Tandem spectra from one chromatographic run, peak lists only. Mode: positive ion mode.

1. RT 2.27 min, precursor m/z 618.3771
mz_values = np.array([88.077,88.113,500.151,531.279,545.154,558.440,558.465,559.174,559.277,618.380])
intensity_values = np.array([1,18,1,1,1,2,1,4,1,100])

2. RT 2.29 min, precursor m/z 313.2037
mz_values = np.array([91.055,149.022,205.084,295.195,296.185,313.206])
intensity_values = np.array([16,23,8,100,2,11])

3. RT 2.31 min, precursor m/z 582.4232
mz_values = np.array([184.072,506.359,524.370,582.424])
intensity_values = np.array([12,7,100,15])

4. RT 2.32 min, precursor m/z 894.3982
mz_values = np.array([521.141,594.167,616.174,638.159,656.165,894.400])
intensity_values = np.array([3,7,3,68,11,100])

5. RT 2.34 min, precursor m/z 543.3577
mz_values = np.array([104.107,162.943,240.100,341.305,447.215,459.217,484.245,503.242,506.286,506.361,507.357,513.811,514.301,541.623])
intensity_values = np.array([60,10,12,32,13,26,7,9,22,100,17,46,15,7])

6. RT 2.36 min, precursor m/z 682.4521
mz_values = np.array([104.108,203.006,262.080,506.309,543.336,554.335,554.837,562.315,605.181,605.205,622.337,661.231,682.452])
intensity_values = np.array([8,2,3,3,7,69,7,6,2,3,100,3,30])

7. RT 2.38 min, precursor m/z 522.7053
mz_values = np.array([86.097,104.106,125.000,184.072,258.106,331.155,339.299,445.272,504.342,505.367])
intensity_values = np.array([4,21,6,100,4,5,3,5,45,6])

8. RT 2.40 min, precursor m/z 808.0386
mz_values = np.array([487.280,546.353,547.359,808.034])
intensity_values = np.array([16,100,9,30])

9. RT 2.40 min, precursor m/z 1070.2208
mz_values = np.array([487.279,488.284,546.352,547.355,1070.220])
intensity_values = np.array([20,7,93,51,100])

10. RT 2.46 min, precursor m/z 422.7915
mz_values = np.array([112.991,162.945,184.073,192.959,240.101,282.164,296.055,321.209,322.214,323.224,381.233,382.236,405.335,422.788])
intensity_values = np.array([6,7,25,6,10,32,12,71,86,36,10,15,9,100])

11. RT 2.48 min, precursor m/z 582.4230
mz_values = np.array([104.108,184.073,506.361,524.370,582.425])
intensity_values = np.array([3,11,9,100,14])

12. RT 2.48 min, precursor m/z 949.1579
mz_values = np.array([104.108,487.267,487.291,524.366,525.379,546.352,547.358,548.362,808.031,808.523,848.563,885.478,889.527,949.148])
intensity_values = np.array([4,4,6,5,3,79,27,6,100,35,3,3,4,72])

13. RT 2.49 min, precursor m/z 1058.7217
mz_values = np.array([487.284,524.373,525.376,526.383,546.353,547.352,1047.737,1048.736,1055.820,1058.721])
intensity_values = np.array([1,15,4,1,12,2,52,10,1,100])

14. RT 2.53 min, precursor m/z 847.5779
mz_values = np.array([104.106,184.073,262.085,487.283,546.352,569.212,569.236,659.264,659.294,661.282,727.462,763.470,829.538,847.575])
intensity_values = np.array([2,2,1,5,21,2,4,2,1,1,1,3,3,100])

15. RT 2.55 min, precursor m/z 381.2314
mz_values = np.array([102.126,321.209,322.217,339.224,381.231])
intensity_values = np.array([3,100,4,3,15])

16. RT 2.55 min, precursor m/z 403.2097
mz_values = np.array([129.054,302.147,321.209,339.205,343.193,343.214,361.210,362.206,362.250,385.301,403.212])
intensity_values = np.array([2,2,78,5,3,3,2,2,6,7,100])

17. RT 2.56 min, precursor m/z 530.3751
mz_values = np.array([104.107,133.070,161.017,301.147,341.304,347.315,351.312,397.206,471.307,487.273,487.297,495.389,528.728,530.378])
intensity_values = np.array([3,2,1,1,3,1,2,2,32,5,5,1,1,100])

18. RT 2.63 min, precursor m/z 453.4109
mz_values = np.array([89.059,90.063,133.086,134.089,151.095,177.111,178.114,195.122,239.149,240.153,436.370])
intensity_values = np.array([18,4,27,10,5,9,3,4,100,83,94])

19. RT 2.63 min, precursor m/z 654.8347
mz_values = np.array([337.023,393.086,469.117,525.180,526.184,581.242,582.246,637.305,638.309])
intensity_values = np.array([4,4,2,12,7,40,32,75,100])

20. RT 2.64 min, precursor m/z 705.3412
mz_values = np.array([69.046,175.121,184.070,525.204,582.269,644.318,645.185,645.314,646.309,664.300,687.290,687.314,687.457,705.341])
intensity_values = np.array([13,1,4,1,2,2,5,3,2,2,3,3,1,100])

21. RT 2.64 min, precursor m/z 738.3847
mz_values = np.array([101.107,102.091,102.128,525.179,581.240,581.263,637.301,680.455])
intensity_values = np.array([5,9,79,3,17,5,100,3])

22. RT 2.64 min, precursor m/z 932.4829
mz_values = np.array([581.237,637.306,654.331,932.483])
intensity_values = np.array([10,100,46,12])

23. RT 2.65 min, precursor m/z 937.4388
mz_values = np.array([301.141,659.286,937.440])
intensity_values = np.array([34,87,100])

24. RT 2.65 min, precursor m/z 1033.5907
mz_values = np.array([397.292,413.309,643.287,659.281,1033.587])
intensity_values = np.array([17,2,3,80,100])

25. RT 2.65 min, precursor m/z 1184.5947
mz_values = np.array([119.085,397.200,411.180,531.273,548.300,637.304,654.332,1184.599])
intensity_values = np.array([2,6,3,100,18,5,2,44])

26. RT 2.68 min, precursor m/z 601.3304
mz_values = np.array([69.043,69.049,71.064,220.181,221.179,532.274,533.257,533.277,541.320,601.329])
intensity_values = np.array([1,1,27,4,4,6,4,32,18,100])

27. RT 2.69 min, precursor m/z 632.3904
mz_values = np.array([88.111,101.108,102.128,119.083,321.212,531.273,532.280,533.284,542.135,570.148,570.166,573.160,615.198,632.387])
intensity_values = np.array([2,6,28,1,2,7,5,7,1,1,2,2,2,100])

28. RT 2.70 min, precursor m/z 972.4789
mz_values = np.array([581.241,582.244,637.304,638.309,654.332,655.335,972.481])
intensity_values = np.array([12,2,100,19,41,6,34])

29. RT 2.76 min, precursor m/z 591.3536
mz_values = np.array([59.062,60.066,119.085,120.086,135.079,177.128,263.133,398.196,412.190,531.288,532.279,533.289,533.358,589.439])
intensity_values = np.array([100,13,16,8,5,10,5,5,6,6,86,4,7,4])

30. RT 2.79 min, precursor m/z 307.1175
mz_values = np.array([105.066,111.041,111.078,125.132,133.065,135.082,191.179,205.189,220.178,224.145,263.023,290.163,290.268,307.115])
intensity_values = np.array([7,5,9,5,42,13,11,7,5,7,16,4,6,100])

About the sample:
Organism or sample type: Mus musculus
Time: 16 weeks of age
Strain: C57BL/6
Treatment: control diet
Material: plasma
Data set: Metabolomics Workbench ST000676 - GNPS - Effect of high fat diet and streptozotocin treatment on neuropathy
